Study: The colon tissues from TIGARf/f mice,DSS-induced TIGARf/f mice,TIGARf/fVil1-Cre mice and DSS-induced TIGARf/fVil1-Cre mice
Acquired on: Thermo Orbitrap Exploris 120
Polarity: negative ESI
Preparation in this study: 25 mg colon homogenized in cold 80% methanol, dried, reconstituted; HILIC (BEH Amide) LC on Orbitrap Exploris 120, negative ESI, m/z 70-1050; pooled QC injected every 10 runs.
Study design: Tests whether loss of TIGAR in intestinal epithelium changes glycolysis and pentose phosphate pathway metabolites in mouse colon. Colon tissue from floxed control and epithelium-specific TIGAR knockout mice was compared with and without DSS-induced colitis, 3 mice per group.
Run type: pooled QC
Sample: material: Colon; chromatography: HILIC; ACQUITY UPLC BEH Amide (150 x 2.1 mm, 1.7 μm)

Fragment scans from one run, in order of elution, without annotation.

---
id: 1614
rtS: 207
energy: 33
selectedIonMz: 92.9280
mz: [64.0067,65.0145,66.0097,92.9279]
abundance: [113,957,637,999]

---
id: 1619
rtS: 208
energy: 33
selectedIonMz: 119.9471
mz: [61.9884,66.0098,79.9572,93.0207,119.9470]
abundance: [999,36,60,268,222]

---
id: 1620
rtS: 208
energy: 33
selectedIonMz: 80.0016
mz: [79.9573,80.0015]
abundance: [242,999]

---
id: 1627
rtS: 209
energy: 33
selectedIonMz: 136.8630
mz: [66.0099,93.0350,94.9806,99.9254,102.8868,136.8630]
abundance: [30,38,39,21,21,999]

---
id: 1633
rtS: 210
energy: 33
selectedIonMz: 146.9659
mz: [61.9883,146.9657]
abundance: [999,129]

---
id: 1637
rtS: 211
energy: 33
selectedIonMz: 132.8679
mz: [90.0204,132.8680]
abundance: [8,999]

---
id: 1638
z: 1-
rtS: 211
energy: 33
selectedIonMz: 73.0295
mz: [61.8652,73.0295]
abundance: [30,999]

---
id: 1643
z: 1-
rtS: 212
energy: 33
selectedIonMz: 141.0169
mz: [59.0138,141.0170]
abundance: [999,95]

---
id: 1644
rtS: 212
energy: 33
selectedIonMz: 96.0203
mz: [63.6304,72.2074,74.5961,79.5511,93.8775,96.0202]
abundance: [11,11,11,11,11,999]

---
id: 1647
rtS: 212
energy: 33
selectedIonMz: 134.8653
mz: [57.0589,66.0098,92.0134,92.0259,93.0208,99.9261,108.0318,134.8656]
abundance: [6,117,9,10,59,23,84,999]

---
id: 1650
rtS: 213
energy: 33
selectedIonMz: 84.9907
mz: [57.9934,69.9368,84.9907]
abundance: [108,21,999]

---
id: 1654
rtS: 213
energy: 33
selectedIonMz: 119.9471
mz: [61.9884,66.0098,79.9574,93.0207,119.9471]
abundance: [999,76,71,567,203]

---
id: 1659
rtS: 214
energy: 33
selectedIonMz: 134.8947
mz: [57.9693,65.0500,65.9984,66.0098,93.0204,95.8676,99.9257,107.0504,108.0312,134.8943]
abundance: [14,14,26,136,51,16,30,17,56,999]

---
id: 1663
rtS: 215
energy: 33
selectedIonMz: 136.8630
mz: [66.0099,93.0343,94.9810,136.8627]
abundance: [19,29,21,999]

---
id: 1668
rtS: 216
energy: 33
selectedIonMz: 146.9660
mz: [61.9884,146.9660]
abundance: [999,127]

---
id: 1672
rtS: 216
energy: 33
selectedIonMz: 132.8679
mz: [97.0761,132.8679]
abundance: [5,999]

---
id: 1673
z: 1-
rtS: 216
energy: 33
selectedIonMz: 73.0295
mz: [72.4838,72.9930,73.0295]
abundance: [25,174,999]

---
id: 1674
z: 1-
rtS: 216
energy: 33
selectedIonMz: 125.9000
mz: [51.8208,52.5196,57.5584,57.5887,59.0138,70.4266,101.3004,125.8999]
abundance: [14,15,15,16,25,16,15,999]

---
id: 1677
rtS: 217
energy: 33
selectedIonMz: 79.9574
mz: [51.1378,51.7845,52.4038,52.8456,59.1438,60.6435,77.2569,79.9574]
abundance: [42,41,50,40,39,51,43,999]

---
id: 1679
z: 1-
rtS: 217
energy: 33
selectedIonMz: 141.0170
mz: [59.0139,141.0170]
abundance: [999,103]

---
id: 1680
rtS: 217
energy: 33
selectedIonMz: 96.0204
mz: [56.4828,59.7663,96.0204]
abundance: [11,12,999]

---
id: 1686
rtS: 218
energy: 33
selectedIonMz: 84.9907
mz: [57.9935,84.9907]
abundance: [73,999]

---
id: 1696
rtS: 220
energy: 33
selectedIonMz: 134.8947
mz: [56.0387,65.9985,66.0097,93.0206,99.9260,108.0317,111.8906,134.8943]
abundance: [20,31,159,81,33,83,21,999]

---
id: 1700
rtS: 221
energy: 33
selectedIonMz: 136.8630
mz: [66.0095,93.0345,103.8627,136.8628]
abundance: [17,30,21,999]

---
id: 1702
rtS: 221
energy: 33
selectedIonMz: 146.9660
mz: [61.9884,146.9661]
abundance: [999,119]

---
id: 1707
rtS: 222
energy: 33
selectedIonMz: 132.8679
mz: [78.8820,132.8678]
abundance: [6,999]

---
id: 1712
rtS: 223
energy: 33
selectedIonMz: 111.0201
mz: [74.6926,77.5552,78.5293,111.0200]
abundance: [24,21,20,999]

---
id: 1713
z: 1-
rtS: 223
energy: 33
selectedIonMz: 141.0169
mz: [59.0138,141.0169]
abundance: [999,90]

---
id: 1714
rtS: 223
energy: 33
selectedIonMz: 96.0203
mz: [58.1197,68.0137,77.3351,84.4249,96.0204]
abundance: [14,14,14,12,999]

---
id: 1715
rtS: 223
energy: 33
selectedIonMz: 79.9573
mz: [54.9027,65.7484,79.9574]
abundance: [30,30,999]

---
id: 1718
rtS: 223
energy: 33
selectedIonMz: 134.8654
mz: [66.0098,92.0253,93.0207,99.9260,108.0316,108.0398,134.8655]
abundance: [84,9,48,23,63,8,999]

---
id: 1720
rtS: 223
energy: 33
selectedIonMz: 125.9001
mz: [83.7142,125.8999]
abundance: [21,999]

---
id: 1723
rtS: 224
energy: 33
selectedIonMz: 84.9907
mz: [57.9935,84.9908]
abundance: [110,999]

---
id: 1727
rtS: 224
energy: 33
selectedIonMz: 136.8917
mz: [94.9805,99.9257,136.8916]
abundance: [43,28,999]

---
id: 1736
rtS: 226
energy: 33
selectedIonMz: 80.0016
mz: [63.0236,80.0016]
abundance: [20,999]

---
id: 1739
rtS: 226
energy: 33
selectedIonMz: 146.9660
mz: [61.9883,119.0237,146.9660]
abundance: [999,33,114]

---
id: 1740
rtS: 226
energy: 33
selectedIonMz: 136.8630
mz: [59.0543,66.0096,94.9806,136.8629]
abundance: [19,18,29,999]

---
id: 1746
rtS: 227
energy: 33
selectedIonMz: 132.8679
mz: [58.8905,71.9751,132.8678]
abundance: [12,10,999]

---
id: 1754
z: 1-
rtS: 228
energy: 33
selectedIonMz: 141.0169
mz: [59.0139,141.0171]
abundance: [999,94]

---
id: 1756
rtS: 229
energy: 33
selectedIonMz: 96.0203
mz: [59.0395,76.5950,96.0203]
abundance: [14,13,999]

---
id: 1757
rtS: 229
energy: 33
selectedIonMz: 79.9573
mz: [51.9016,61.6784,62.7286,63.0700,72.2450,73.6960,79.9574]
abundance: [55,50,47,46,47,46,999]

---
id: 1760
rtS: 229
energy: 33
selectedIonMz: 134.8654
mz: [65.0144,66.0097,92.0253,93.0206,108.0315,133.0152,134.8654]
abundance: [50,58,999,27,35,23,191]

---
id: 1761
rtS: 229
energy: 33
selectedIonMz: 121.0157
mz: [59.0139,61.9885,65.0146,71.0138,93.0205,94.0245,103.0555,121.0157]
abundance: [28,25,28,29,38,52,26,999]

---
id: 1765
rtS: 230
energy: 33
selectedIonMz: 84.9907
mz: [57.9934,84.9907]
abundance: [144,999]

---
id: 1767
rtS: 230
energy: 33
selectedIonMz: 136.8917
mz: [93.0343,99.9256,136.8916]
abundance: [59,39,999]

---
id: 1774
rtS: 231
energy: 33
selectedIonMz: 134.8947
mz: [65.0146,66.0097,92.0254,93.0206,108.0316,133.0160,134.8942]
abundance: [67,295,999,145,183,31,612]

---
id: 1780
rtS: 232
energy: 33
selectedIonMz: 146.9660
mz: [61.9884,146.9661]
abundance: [999,106]

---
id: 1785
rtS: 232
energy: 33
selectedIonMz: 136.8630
mz: [65.9986,66.0097,93.0346,94.9810,136.8629]
abundance: [17,23,29,46,999]

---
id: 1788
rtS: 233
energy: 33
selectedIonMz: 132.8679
mz: [132.8679,133.0153,133.0271,133.0397,133.0510]
abundance: [999,16,35,36,7]

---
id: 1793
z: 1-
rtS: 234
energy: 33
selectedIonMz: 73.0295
mz: [72.9931,73.0295]
abundance: [301,999]

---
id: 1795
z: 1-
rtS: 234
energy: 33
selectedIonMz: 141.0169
mz: [59.0138,141.0169]
abundance: [999,90]

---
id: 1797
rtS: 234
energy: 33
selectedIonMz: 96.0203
mz: [80.3297,80.5153,80.9748,96.0204]
abundance: [10,11,11,999]

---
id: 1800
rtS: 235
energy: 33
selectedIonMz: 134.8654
mz: [66.0098,92.0254,93.0206,108.0317,134.8654]
abundance: [105,48,51,63,999]

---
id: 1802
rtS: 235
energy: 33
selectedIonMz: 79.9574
mz: [58.3806,73.5979,77.7982,79.9575]
abundance: [57,50,63,999]

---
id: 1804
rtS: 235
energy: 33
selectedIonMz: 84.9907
mz: [55.0188,57.0345,57.9934]
abundance: [180,160,999]

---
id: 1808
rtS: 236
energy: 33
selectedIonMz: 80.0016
mz: [79.9573,80.0015]
abundance: [999,607]

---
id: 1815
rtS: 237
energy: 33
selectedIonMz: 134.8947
mz: [66.0097,92.0255,93.0206,99.9259,108.0315,134.8944]
abundance: [202,48,98,30,118,999]

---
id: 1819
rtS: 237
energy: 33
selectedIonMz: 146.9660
mz: [61.9884,146.9660]
abundance: [999,117]

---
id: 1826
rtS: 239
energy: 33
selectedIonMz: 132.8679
mz: [75.0527,78.0038,125.8894,132.8679]
abundance: [6,7,6,999]

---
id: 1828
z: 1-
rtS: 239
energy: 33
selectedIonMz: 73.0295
mz: [72.9931,73.0295]
abundance: [169,999]

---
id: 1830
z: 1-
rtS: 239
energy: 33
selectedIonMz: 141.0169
mz: [59.0138,141.0168]
abundance: [999,97]

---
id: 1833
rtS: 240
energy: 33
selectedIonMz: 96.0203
mz: [61.6756,62.1540,69.3927,71.9294,92.1717,96.0203]
abundance: [11,10,13,14,12,999]

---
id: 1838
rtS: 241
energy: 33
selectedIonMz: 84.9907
mz: [57.9935,84.9909]
abundance: [262,999]
